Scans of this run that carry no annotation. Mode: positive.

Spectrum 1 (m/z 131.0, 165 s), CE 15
70.6 100 / 70.6 45 / 70.7 3

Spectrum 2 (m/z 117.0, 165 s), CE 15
60.4 11 / 61.3 100 / 61.3 4 / 117.0 5

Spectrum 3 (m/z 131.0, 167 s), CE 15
79.0 100 / 117.0 69

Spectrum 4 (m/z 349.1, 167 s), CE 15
106.8 50 / 122.9 52 / 138.9 78 / 141.0 51 / 163.0 69 / 165.0 79 / 177.0 51 / 201.0 55 / 219.0 100 / 261.0 89

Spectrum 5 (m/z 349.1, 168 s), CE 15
122.9 62 / 122.9 96 / 138.9 84 / 156.9 58 / 163.0 52 / 201.0 100 / 219.0 63 / 219.0 36 / 261.0 31 / 261.0 32

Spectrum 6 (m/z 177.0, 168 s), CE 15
79.0 100 / 102.1 39 / 103.0 43 / 113.0 61 / 125.1 35 / 131.0 45 / 135.4 25 / 159.0 46 / 160.0 26 / 175.0 32

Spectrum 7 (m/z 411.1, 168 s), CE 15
68.7 9 / 119.1 9 / 136.6 14 / 198.9 22 / 221.3 9 / 300.0 12 / 393.1 11 / 396.8 9 / 411.1 44 / 411.1 100

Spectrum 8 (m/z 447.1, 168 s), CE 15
111.0 6 / 176.5 7 / 217.0 6 / 220.5 7 / 221.0 14 / 231.2 6 / 235.0 100 / 236.0 16 / 237.0 13 / 251.0 9

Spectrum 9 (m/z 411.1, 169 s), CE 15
157.1 8 / 159.0 8 / 185.1 10 / 201.1 11 / 254.9 14 / 293.2 19 / 299.0 12 / 395.0 9 / 411.1 51 / 411.1 100

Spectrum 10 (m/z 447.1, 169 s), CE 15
128.1 3 / 209.1 3 / 217.0 6 / 219.0 4 / 227.1 3 / 235.0 100 / 236.0 17 / 237.0 5 / 431.2 3 / 433.8 4

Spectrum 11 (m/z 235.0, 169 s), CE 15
90.8 47 / 97.5 35 / 118.1 36 / 122.9 37 / 138.9 100 / 143.6 33 / 156.9 38 / 159.1 33 / 164.9 42 / 235.0 99

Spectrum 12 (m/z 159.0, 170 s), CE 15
59.5 28 / 74.7 100 / 74.9 94 / 101.0 42 / 104.0 30 / 113.0 26 / 117.0 67 / 127.0 24 / 129.0 72 / 147.0 25

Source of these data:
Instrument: Waters SYNAPT G2-S
